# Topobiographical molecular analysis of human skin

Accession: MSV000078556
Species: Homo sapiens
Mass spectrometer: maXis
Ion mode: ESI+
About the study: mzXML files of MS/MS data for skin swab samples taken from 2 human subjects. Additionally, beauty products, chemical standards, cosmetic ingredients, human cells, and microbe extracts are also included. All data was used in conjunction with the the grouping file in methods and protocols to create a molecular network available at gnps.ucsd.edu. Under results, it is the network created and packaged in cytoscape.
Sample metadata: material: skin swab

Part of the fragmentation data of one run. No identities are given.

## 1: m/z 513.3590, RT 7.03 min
m/z | height [%]
111.114 | 4
127.101 | 4
151.036 | 4
177.090 | 5
262.155 | 8
303.197 | 5
342.215 | 4
345.862 | 4
371.250 | 7
397.264 | 15
398.273 | 4
403.328 | 4
414.067 | 4
468.101 | 4
476.784 | 4
495.348 | 5
511.335 | 6
513.355 | 100

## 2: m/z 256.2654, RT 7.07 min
m/z | height [%]
95.088 | 72
103.076 | 78
115.108 | 56
117.092 | 56
141.120 | 58
159.135 | 64
163.074 | 100
163.141 | 58
164.075 | 56
174.099 | 67
195.910 | 56
199.199 | 56
205.013 | 69
213.918 | 64
227.140 | 67
233.908 | 64
237.216 | 69
251.943 | 67

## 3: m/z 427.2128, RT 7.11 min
m/z | height [%]
123.118 | 7
143.113 | 7
218.193 | 6
231.210 | 8
235.095 | 8
255.178 | 8
296.148 | 6
325.271 | 7
326.277 | 6
328.299 | 7
363.220 | 7
425.180 | 5
425.238 | 7
425.337 | 8
425.382 | 6
427.209 | 100

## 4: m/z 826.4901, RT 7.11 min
m/z | height [%]
142.936 | 11
162.097 | 9
175.145 | 8
359.241 | 7
360.259 | 7
405.222 | 8
427.210 | 100
428.213 | 22
429.209 | 18
443.180 | 12
461.191 | 14
555.121 | 7
729.493 | 39
730.499 | 8
731.495 | 9
751.476 | 7
785.362 | 9
824.294 | 7

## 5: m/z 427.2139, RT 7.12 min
m/z | height [%]
117.066 | 6
118.086 | 6
132.103 | 7
141.118 | 6
153.053 | 6
203.141 | 6
229.158 | 7
230.201 | 6
277.251 | 6
287.228 | 6
314.248 | 6
323.243 | 6
325.057 | 6
347.265 | 7
359.173 | 6
401.222 | 6
409.339 | 6
427.209 | 100

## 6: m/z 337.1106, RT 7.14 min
m/z | height [%]
125.134 | 40
135.039 | 33
137.134 | 38
161.146 | 47
176.957 | 40
186.023 | 34
196.069 | 33
215.132 | 34
277.211 | 36
293.176 | 50
299.204 | 33
311.186 | 100
329.201 | 48
335.129 | 62
335.264 | 66

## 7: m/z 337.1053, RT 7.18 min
m/z | height [%]
105.032 | 6
151.092 | 5
177.163 | 4
201.098 | 4
293.174 | 3
294.186 | 6
295.178 | 5
303.106 | 4
311.187 | 8
315.176 | 4
317.191 | 4
329.198 | 3
335.182 | 5
335.217 | 5
335.264 | 11
337.105 | 100

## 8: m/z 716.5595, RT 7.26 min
m/z | height [%]
133.085 | 6
177.111 | 12
188.081 | 6
253.186 | 7
257.170 | 7
261.959 | 6
265.169 | 8
269.242 | 6
271.189 | 10
285.279 | 7
369.292 | 6
433.271 | 7
465.217 | 14
471.241 | 13
684.045 | 6
699.529 | 15
700.515 | 9
716.550 | 100

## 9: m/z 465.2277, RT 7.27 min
m/z | height [%]
95.086 | 7
192.022 | 7
245.238 | 9
269.179 | 20
271.196 | 9
272.183 | 7
287.180 | 15
297.220 | 8
335.146 | 7
369.296 | 100
370.299 | 28
385.270 | 22
386.269 | 9
387.264 | 7
440.113 | 7
449.110 | 8
449.255 | 52
450.254 | 32

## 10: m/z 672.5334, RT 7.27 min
m/z | height [%]
141.165 | 7
159.116 | 6
177.115 | 9
196.027 | 8
221.136 | 12
278.169 | 9
285.277 | 7
286.279 | 7
294.675 | 7
304.190 | 7
309.191 | 12
309.267 | 8
385.259 | 6
459.291 | 12
655.504 | 30
656.497 | 12
657.503 | 9
672.526 | 100

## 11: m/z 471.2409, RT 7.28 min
m/z | height [%]
123.114 | 1
125.096 | 1
141.113 | 1
142.936 | 2
165.128 | 1
172.028 | 1
187.139 | 1
205.155 | 1
235.245 | 1
243.237 | 1
261.116 | 1
347.254 | 1
353.248 | 1
375.280 | 1
393.377 | 2
434.157 | 1
469.290 | 1
471.235 | 100

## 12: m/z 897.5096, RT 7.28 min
m/z | height [%]
162.984 | 7
312.306 | 7
351.284 | 8
369.299 | 48
370.300 | 19
387.299 | 7
446.296 | 10
449.252 | 43
450.257 | 12
451.232 | 9
471.236 | 100
472.141 | 9
472.241 | 14
473.233 | 14
608.197 | 7
817.550 | 24
818.551 | 17
894.587 | 13

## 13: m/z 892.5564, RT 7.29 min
m/z | height [%]
127.146 | 5
133.084 | 5
175.116 | 5
364.342 | 8
369.297 | 100
370.297 | 29
371.304 | 8
385.263 | 5
445.305 | 8
446.299 | 5
449.250 | 59
450.256 | 11
451.264 | 7
452.246 | 5
465.218 | 5
471.232 | 31
488.283 | 5
596.190 | 5

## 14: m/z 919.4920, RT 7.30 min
m/z | height [%]
175.989 | 17
247.003 | 15
247.929 | 16
250.911 | 32
259.943 | 15
321.928 | 46
339.941 | 16
431.953 | 17
471.236 | 100
472.240 | 39
543.964 | 16
545.954 | 27
565.960 | 53
657.963 | 24
677.976 | 56
789.997 | 44
790.999 | 23
919.489 | 61

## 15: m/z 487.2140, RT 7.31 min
m/z | height [%]
95.085 | 35
109.101 | 17
125.131 | 34
130.093 | 23
142.076 | 20
151.150 | 22
163.108 | 18
189.165 | 20
202.136 | 18
223.101 | 19
225.220 | 73
226.224 | 26
243.231 | 100
261.245 | 42
334.284 | 21
343.227 | 21
391.338 | 18
471.344 | 24

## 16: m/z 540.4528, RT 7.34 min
m/z | height [%]
101.061 | 9
133.085 | 14
177.109 | 19
190.079 | 10
241.256 | 10
283.258 | 11
285.273 | 15
327.200 | 14
329.304 | 14
373.326 | 12
413.321 | 100
414.324 | 38
415.330 | 9
493.277 | 15
505.356 | 12
523.417 | 96
524.421 | 30
540.446 | 48

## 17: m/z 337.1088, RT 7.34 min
m/z | height [%]
116.987 | 5
130.997 | 5
140.990 | 5
153.100 | 5
164.998 | 5
168.004 | 5
170.973 | 6
174.990 | 5
179.002 | 5
187.007 | 5
195.062 | 5
205.044 | 5
225.039 | 5
235.098 | 5
247.128 | 5
253.083 | 6
335.144 | 8
337.104 | 100

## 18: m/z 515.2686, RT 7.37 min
m/z | height [%]
126.949 | 1
142.936 | 4
177.085 | 2
195.120 | 2
335.168 | 1
376.275 | 1
391.276 | 2
391.337 | 4
397.270 | 5
399.275 | 2
411.309 | 3
412.298 | 1
436.395 | 8
437.401 | 5
454.354 | 1
455.311 | 5
513.354 | 13
515.262 | 100

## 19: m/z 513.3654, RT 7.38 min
m/z | height [%]
142.938 | 56
144.107 | 16
160.947 | 30
224.136 | 16
288.229 | 14
303.229 | 18
347.252 | 20
391.340 | 23
395.297 | 15
397.269 | 48
411.306 | 28
429.305 | 15
430.293 | 17
435.309 | 23
436.396 | 100
454.871 | 15
455.306 | 23
511.333 | 16

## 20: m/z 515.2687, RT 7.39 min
m/z | height [%]
104.992 | 2
117.956 | 3
142.938 | 4
206.922 | 2
217.124 | 3
382.284 | 2
391.285 | 3
391.337 | 7
397.272 | 7
398.272 | 2
435.298 | 3
436.397 | 10
437.298 | 2
437.401 | 5
441.821 | 2
456.320 | 2
513.355 | 8
515.261 | 100

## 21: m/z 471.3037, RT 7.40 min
m/z | height [%]
111.952 | 8
124.992 | 12
128.148 | 8
130.072 | 9
133.085 | 17
144.105 | 9
158.102 | 10
195.120 | 39
197.128 | 9
205.155 | 9
237.157 | 10
252.878 | 8
285.278 | 10
391.340 | 100
392.345 | 28
433.307 | 10
469.174 | 9
469.466 | 9

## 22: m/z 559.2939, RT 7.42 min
m/z | height [%]
131.008 | 3
142.938 | 6
193.054 | 3
286.682 | 3
307.187 | 3
308.195 | 3
325.204 | 3
345.211 | 3
347.256 | 4
394.299 | 3
411.316 | 4
413.333 | 4
435.292 | 5
455.323 | 6
478.317 | 3
480.420 | 5
515.268 | 3
559.288 | 100

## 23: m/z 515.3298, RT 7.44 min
m/z | height [%]
107.088 | 8
125.130 | 9
133.084 | 15
141.158 | 8
177.089 | 7
235.053 | 7
239.148 | 51
240.151 | 11
301.105 | 7
329.301 | 10
379.273 | 8
397.271 | 18
398.279 | 9
411.304 | 7
435.368 | 100
436.368 | 21
437.373 | 11
513.357 | 33

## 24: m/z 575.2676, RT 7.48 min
m/z | height [%]
141.113 | 4
162.989 | 4
175.121 | 4
179.116 | 4
206.993 | 6
219.119 | 4
284.179 | 4
285.277 | 4
325.205 | 9
337.103 | 4
343.212 | 4
479.391 | 13
480.437 | 5
493.287 | 5
496.419 | 12
497.424 | 14
571.408 | 4
575.263 | 100

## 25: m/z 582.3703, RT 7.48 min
m/z | height [%]
184.985 | 4
283.259 | 4
303.229 | 3
319.187 | 3
320.692 | 3
321.222 | 4
436.093 | 4
457.349 | 100
458.351 | 30
459.349 | 4
460.357 | 6
501.376 | 57
502.379 | 14
503.385 | 8
537.304 | 3
547.469 | 3
579.317 | 2

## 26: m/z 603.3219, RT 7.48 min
m/z | height [%]
142.938 | 11
151.033 | 3
195.055 | 2
239.087 | 3
265.101 | 3
287.143 | 2
303.221 | 3
325.208 | 5
334.155 | 5
338.206 | 2
392.276 | 2
479.339 | 3
480.428 | 8
483.364 | 10
484.369 | 4
499.357 | 9
524.451 | 4
603.313 | 100

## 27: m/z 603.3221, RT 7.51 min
m/z | height [%]
142.937 | 4
195.058 | 1
221.073 | 2
239.086 | 2
265.101 | 2
283.105 | 1
303.225 | 1
391.279 | 1
435.305 | 1
439.336 | 1
483.364 | 6
484.370 | 2
499.356 | 3
523.354 | 2
524.363 | 1
524.449 | 6
525.455 | 3
603.314 | 100

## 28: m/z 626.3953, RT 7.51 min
m/z | height [%]
128.959 | 5
150.979 | 5
169.109 | 4
182.026 | 5
267.019 | 4
328.151 | 4
333.086 | 4
337.109 | 4
347.265 | 5
412.256 | 5
501.375 | 100
502.374 | 52
543.307 | 6
545.402 | 71
546.335 | 5
546.403 | 33
548.386 | 5
565.450 | 5

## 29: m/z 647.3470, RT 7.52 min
m/z | height [%]
131.008 | 4
137.134 | 4
195.058 | 5
214.031 | 4
239.085 | 7
243.120 | 5
337.095 | 5
347.257 | 5
456.335 | 4
501.379 | 4
519.368 | 4
524.453 | 4
527.391 | 26
528.392 | 9
529.400 | 7
543.387 | 9
568.474 | 4
647.342 | 100

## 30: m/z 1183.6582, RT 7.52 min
m/z | height [%]
211.141 | 3
323.228 | 3
325.222 | 4
457.151 | 3
484.361 | 3
501.396 | 2
503.381 | 3
534.283 | 3
599.208 | 3
601.103 | 4
602.988 | 2
603.315 | 100
603.821 | 3
604.320 | 53
605.314 | 5
606.325 | 5
647.352 | 9
845.949 | 3

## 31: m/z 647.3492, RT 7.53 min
m/z | height [%]
142.938 | 4
151.035 | 1
195.060 | 2
237.071 | 1
239.088 | 4
243.123 | 2
265.102 | 2
283.115 | 2
287.146 | 1
303.223 | 2
337.099 | 2
479.383 | 1
527.390 | 17
528.395 | 6
529.401 | 3
543.386 | 3
568.480 | 3
647.340 | 100

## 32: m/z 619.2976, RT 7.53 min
m/z | height [%]
111.119 | 6
151.990 | 5
177.089 | 6
190.027 | 6
195.982 | 5
197.027 | 5
322.161 | 9
325.200 | 8
327.204 | 9
377.185 | 5
523.419 | 40
524.425 | 20
540.446 | 100
541.451 | 31
542.441 | 6
617.270 | 7
617.377 | 5
617.570 | 7

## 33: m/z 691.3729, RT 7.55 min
m/z | height [%]
142.940 | 3
193.026 | 4
237.070 | 3
239.085 | 4
265.097 | 4
310.124 | 4
375.199 | 4
391.272 | 4
501.391 | 4
568.480 | 5
571.415 | 32
572.417 | 14
573.424 | 3
590.431 | 4
603.315 | 3
612.508 | 4
688.504 | 4
691.366 | 100

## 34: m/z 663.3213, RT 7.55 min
m/z | height [%]
133.087 | 5
166.090 | 6
174.995 | 5
189.015 | 5
543.082 | 5
567.445 | 14
568.482 | 24
569.467 | 17
579.402 | 7
582.358 | 6
584.470 | 100
584.568 | 5
585.479 | 25
586.483 | 10
603.310 | 7
613.922 | 5
614.385 | 8
663.314 | 76

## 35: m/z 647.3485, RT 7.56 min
m/z | height [%]
142.937 | 3
195.059 | 3
239.085 | 4
243.119 | 1
283.110 | 2
287.145 | 1
309.131 | 1
347.252 | 1
391.274 | 1
527.392 | 18
528.395 | 7
529.398 | 2
543.384 | 2
559.283 | 1
567.386 | 2
567.449 | 2
568.472 | 4
647.341 | 100

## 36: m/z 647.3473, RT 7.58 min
m/z | height [%]
142.939 | 2
151.035 | 3
195.061 | 3
237.071 | 2
239.088 | 5
243.115 | 2
265.101 | 4
285.286 | 3
287.150 | 2
309.130 | 2
337.103 | 2
395.318 | 2
483.363 | 2
527.391 | 13
528.395 | 8
567.444 | 9
568.469 | 5
647.341 | 100

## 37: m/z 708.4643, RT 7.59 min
m/z | height [%]
133.090 | 4
243.215 | 4
255.064 | 5
309.201 | 4
363.201 | 4
365.133 | 20
426.408 | 4
457.317 | 5
584.483 | 6
611.466 | 23
612.502 | 21
613.508 | 5
628.500 | 100
629.503 | 45
630.507 | 15
633.453 | 21
693.489 | 4
705.434 | 4

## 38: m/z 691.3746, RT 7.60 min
m/z | height [%]
142.938 | 2
195.057 | 1
239.085 | 5
243.123 | 1
265.098 | 2
287.145 | 3
309.127 | 2
391.279 | 2
571.418 | 18
572.418 | 7
573.417 | 1
587.410 | 1
589.422 | 2
590.434 | 3
591.431 | 2
611.473 | 5
612.489 | 2
691.366 | 100

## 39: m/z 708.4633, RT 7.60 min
m/z | height [%]
133.085 | 9
265.170 | 4
285.281 | 4
305.829 | 5
365.136 | 9
366.136 | 5
367.136 | 4
397.194 | 5
562.480 | 4
611.473 | 17
612.501 | 16
613.503 | 8
613.562 | 4
628.497 | 100
629.503 | 48
630.505 | 9
631.492 | 7
633.448 | 37

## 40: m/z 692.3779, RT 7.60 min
m/z | height [%]
142.937 | 5
177.112 | 7
195.060 | 7
239.085 | 4
243.121 | 4
265.102 | 7
285.280 | 5
287.147 | 6
309.124 | 4
331.171 | 6
347.256 | 4
571.416 | 52
572.419 | 18
573.424 | 16
588.424 | 4
611.472 | 18
612.488 | 5
692.371 | 100

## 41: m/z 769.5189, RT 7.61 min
m/z | height [%]
97.101 | 5
151.109 | 7
189.042 | 7
277.119 | 5
284.072 | 6
359.244 | 5
429.274 | 5
460.148 | 5
464.050 | 5
513.357 | 6
649.497 | 6
672.525 | 96
672.603 | 7
673.523 | 50
674.527 | 10
677.332 | 6
677.483 | 100
678.493 | 5

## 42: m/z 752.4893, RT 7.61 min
m/z | height [%]
210.154 | 8
253.039 | 8
378.085 | 7
411.268 | 8
447.182 | 8
571.417 | 8
614.074 | 8
628.505 | 8
655.501 | 23
656.525 | 68
657.537 | 21
672.523 | 100
673.526 | 55
673.653 | 10
674.537 | 20
675.530 | 9
677.478 | 73
691.366 | 19

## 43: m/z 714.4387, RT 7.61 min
m/z | height [%]
214.002 | 3
216.116 | 3
221.113 | 3
366.135 | 4
371.159 | 3
392.812 | 3
467.169 | 3
589.431 | 19
590.431 | 9
612.510 | 3
614.500 | 3
628.493 | 3
630.492 | 3
632.629 | 3
633.453 | 100
634.456 | 41
635.458 | 10
636.459 | 4

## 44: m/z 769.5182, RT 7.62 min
m/z | height [%]
133.084 | 2
672.524 | 100
673.526 | 41
674.529 | 15
677.481 | 79
678.487 | 5
693.453 | 3

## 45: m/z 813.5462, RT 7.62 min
m/z | height [%]
133.086 | 3
145.013 | 2
177.113 | 3
189.050 | 3
295.207 | 4
301.177 | 3
373.852 | 3
409.310 | 2
468.355 | 3
507.083 | 2
716.550 | 100
717.554 | 38
718.560 | 9
719.565 | 3
721.506 | 67
721.640 | 2
722.506 | 6
757.411 | 4

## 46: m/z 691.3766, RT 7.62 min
m/z | height [%]
142.938 | 2
195.059 | 2
239.086 | 4
262.184 | 2
265.098 | 3
283.118 | 2
527.385 | 2
543.378 | 2
571.417 | 23
572.418 | 10
587.404 | 3
588.409 | 2
590.455 | 3
591.434 | 2
611.474 | 9
612.474 | 6
675.366 | 2
691.366 | 100

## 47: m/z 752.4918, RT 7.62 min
m/z | height [%]
133.085 | 10
184.097 | 7
213.186 | 6
369.391 | 8
620.025 | 6
628.497 | 11
633.451 | 7
655.503 | 12
656.529 | 50
657.541 | 7
658.536 | 6
672.523 | 100
673.529 | 51
674.537 | 10
677.481 | 34
678.475 | 7
691.333 | 8
750.503 | 8

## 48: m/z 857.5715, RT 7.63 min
m/z | height [%]
117.092 | 5
127.161 | 5
131.065 | 5
133.083 | 5
301.207 | 7
359.056 | 5
496.311 | 5
742.357 | 5
743.548 | 10
760.576 | 100
760.692 | 5
761.580 | 72
762.580 | 18
763.584 | 6
765.530 | 91
766.538 | 21
840.533 | 8
855.650 | 5

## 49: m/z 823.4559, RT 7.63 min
m/z | height [%]
239.082 | 2
287.145 | 2
309.232 | 2
376.710 | 2
460.348 | 2
615.442 | 2
703.497 | 17
704.499 | 8
705.511 | 3
721.499 | 8
722.508 | 20
723.512 | 11
724.520 | 4
725.519 | 2
743.547 | 6
744.551 | 5
745.555 | 2
823.444 | 100

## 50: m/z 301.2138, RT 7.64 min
m/z | height [%]
96.091 | 9
97.101 | 6
110.102 | 7
113.058 | 8
137.134 | 5
139.103 | 5
172.142 | 6
188.179 | 5
193.178 | 5
240.239 | 6
241.236 | 7
257.245 | 21
258.140 | 5
258.248 | 100
275.256 | 6
276.261 | 14
277.260 | 11
301.209 | 65

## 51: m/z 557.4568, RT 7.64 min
m/z | height [%]
135.113 | 4
142.942 | 4
149.017 | 3
165.123 | 3
177.161 | 3
191.102 | 4
199.126 | 3
206.127 | 4
301.211 | 100
302.214 | 27
303.216 | 6
321.194 | 4
342.240 | 3
350.283 | 4
371.097 | 4
479.370 | 3
510.841 | 3
555.354 | 4

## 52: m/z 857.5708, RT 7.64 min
m/z | height [%]
117.092 | 4
129.153 | 4
133.083 | 5
171.007 | 5
286.275 | 4
387.115 | 5
558.662 | 4
582.031 | 4
760.576 | 100
761.385 | 5
761.583 | 45
762.585 | 14
765.533 | 75
766.534 | 23
771.848 | 4
773.926 | 4
840.546 | 4
853.598 | 5

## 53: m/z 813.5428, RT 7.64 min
m/z | height [%]
107.082 | 2
109.107 | 2
115.072 | 2
117.092 | 2
139.031 | 3
233.065 | 2
271.170 | 2
317.209 | 2
401.134 | 3
576.443 | 2
716.222 | 2
716.551 | 100
717.552 | 43
718.550 | 5
721.507 | 65
722.515 | 7
723.984 | 3
796.497 | 3

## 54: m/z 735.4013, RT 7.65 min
m/z | height [%]
177.114 | 4
185.110 | 4
195.058 | 5
285.283 | 6
295.194 | 4
309.127 | 5
615.441 | 32
616.449 | 6
617.446 | 4
633.448 | 7
634.458 | 10
634.525 | 6
635.459 | 8
638.347 | 4
655.502 | 34
656.509 | 9
733.516 | 4
735.392 | 100

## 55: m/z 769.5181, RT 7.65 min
m/z | height [%]
113.061 | 3
121.097 | 4
131.067 | 3
141.094 | 4
156.098 | 3
216.994 | 3
233.063 | 6
277.155 | 3
284.009 | 3
329.893 | 4
357.287 | 4
672.525 | 100
673.189 | 3
673.527 | 49
674.530 | 15
675.544 | 5
677.478 | 80
693.441 | 4

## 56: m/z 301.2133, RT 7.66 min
m/z | height [%]
95.088 | 6
104.077 | 7
110.100 | 6
113.057 | 6
116.062 | 5
121.099 | 14
124.120 | 5
132.071 | 5
135.042 | 5
202.181 | 6
257.247 | 12
258.249 | 56
258.962 | 5
275.254 | 11
276.258 | 5
286.224 | 5
299.190 | 6
301.210 | 100

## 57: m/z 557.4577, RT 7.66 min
m/z | height [%]
133.087 | 8
146.092 | 7
179.130 | 6
190.999 | 8
228.220 | 8
265.164 | 6
283.048 | 6
301.209 | 100
302.214 | 49
303.216 | 7
310.198 | 10
313.209 | 8
482.374 | 7
538.445 | 9
539.405 | 8
539.465 | 9
554.456 | 13
555.345 | 9

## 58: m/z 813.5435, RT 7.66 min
m/z | height [%]
123.041 | 6
133.084 | 6
195.123 | 6
249.183 | 6
265.073 | 6
289.182 | 6
396.390 | 6
551.454 | 6
663.413 | 8
716.552 | 77
716.709 | 5
717.555 | 72
718.550 | 9
721.504 | 100
722.504 | 11
723.043 | 6
792.487 | 6
810.057 | 6

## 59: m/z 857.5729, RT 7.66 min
m/z | height [%]
105.075 | 8
133.084 | 25
135.125 | 8
252.085 | 10
365.124 | 15
389.226 | 7
449.881 | 8
490.869 | 8
514.339 | 8
521.116 | 9
545.372 | 8
668.498 | 8
760.578 | 100
761.580 | 46
762.592 | 19
763.588 | 13
765.535 | 61
853.616 | 8

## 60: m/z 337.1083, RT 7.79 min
m/z | height [%]
142.161 | 58
143.094 | 100
199.003 | 39
200.025 | 61
203.022 | 61
238.181 | 55
294.136 | 61
323.740 | 67
335.179 | 58

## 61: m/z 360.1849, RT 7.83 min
m/z | height [%]
105.032 | 46
106.035 | 6
109.099 | 6
142.978 | 5
163.074 | 100
164.080 | 17
184.888 | 7
186.921 | 7
283.171 | 5
315.274 | 6
327.251 | 6
341.295 | 4
357.216 | 6

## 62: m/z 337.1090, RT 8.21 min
m/z | height [%]
107.968 | 5
147.118 | 5
151.094 | 4
165.926 | 5
171.106 | 5
232.205 | 5
255.089 | 4
303.300 | 4
335.175 | 4
337.104 | 100

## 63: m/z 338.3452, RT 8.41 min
m/z | height [%]
93.072 | 50
97.099 | 55
107.082 | 55
111.114 | 52
133.087 | 60
151.114 | 48
206.919 | 48
207.124 | 52
240.231 | 57
269.262 | 50
297.288 | 48
298.138 | 50
313.128 | 48
321.310 | 100
322.314 | 86

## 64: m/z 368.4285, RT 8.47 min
m/z | height [%]
107.972 | 7
143.954 | 8
158.958 | 8
161.129 | 7
182.090 | 7
217.190 | 7
228.118 | 9
324.325 | 7
365.127 | 5
366.134 | 41
368.423 | 100

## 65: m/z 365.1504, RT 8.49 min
m/z | height [%]
107.966 | 62
195.101 | 65
243.100 | 71
285.824 | 74
363.254 | 100

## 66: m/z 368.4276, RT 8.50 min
m/z | height [%]
133.096 | 7
135.113 | 5
148.961 | 5
166.077 | 5
200.852 | 6
216.177 | 5
218.070 | 5
227.128 | 5
299.194 | 5
302.819 | 5
365.137 | 6
366.136 | 33
366.397 | 4
368.422 | 100

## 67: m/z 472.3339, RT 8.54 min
m/z | height [%]
107.963 | 8
109.062 | 10
109.102 | 8
125.092 | 8
134.988 | 9
151.096 | 32
160.080 | 8
163.113 | 8
173.134 | 9
178.165 | 9
179.105 | 15
181.109 | 8
277.141 | 8
375.345 | 100
376.347 | 23
392.368 | 19
393.395 | 10
455.290 | 8

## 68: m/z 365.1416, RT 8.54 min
m/z | height [%]
179.086 | 90
195.126 | 90
219.057 | 95
243.107 | 100
250.852 | 95
301.129 | 100
321.233 | 90

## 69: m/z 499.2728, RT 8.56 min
m/z | height [%]
142.938 | 49
160.133 | 44
165.092 | 49
207.182 | 58
231.191 | 42
294.791 | 47
327.821 | 38
331.227 | 29
355.255 | 36
360.885 | 42
414.309 | 47
420.406 | 36
421.406 | 40
421.438 | 53
497.351 | 100

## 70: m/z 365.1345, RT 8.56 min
m/z | height [%]
134.089 | 2
184.202 | 3
243.097 | 4
321.158 | 3
349.194 | 3
362.956 | 3
363.337 | 3
365.134 | 100

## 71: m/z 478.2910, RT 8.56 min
m/z | height [%]
142.057 | 5
175.145 | 5
215.141 | 4
235.051 | 5
239.146 | 4
327.830 | 5
350.827 | 5
354.852 | 6
378.364 | 4
397.327 | 100
398.332 | 32
399.336 | 6
404.226 | 5
435.373 | 3
437.377 | 6
459.291 | 5
476.341 | 5
478.291 | 9

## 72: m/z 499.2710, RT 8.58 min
m/z | height [%]
107.084 | 7
177.089 | 13
184.075 | 7
203.175 | 7
211.170 | 9
211.208 | 7
251.202 | 7
277.910 | 8
286.817 | 8
315.169 | 7
356.268 | 13
369.793 | 12
413.258 | 10
420.386 | 9
436.991 | 7
461.228 | 9
497.355 | 14
499.267 | 100

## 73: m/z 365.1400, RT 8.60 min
m/z | height [%]
107.962 | 50
128.953 | 50
141.114 | 43
151.099 | 45
153.130 | 55
163.076 | 48
231.207 | 45
243.093 | 100
319.287 | 57

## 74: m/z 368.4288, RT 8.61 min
m/z | height [%]
107.964 | 3
141.109 | 3
167.992 | 3
191.194 | 3
247.238 | 3
269.259 | 3
283.146 | 2
284.809 | 3
285.946 | 3
301.820 | 3
366.140 | 21
366.250 | 2
366.451 | 6
368.424 | 100
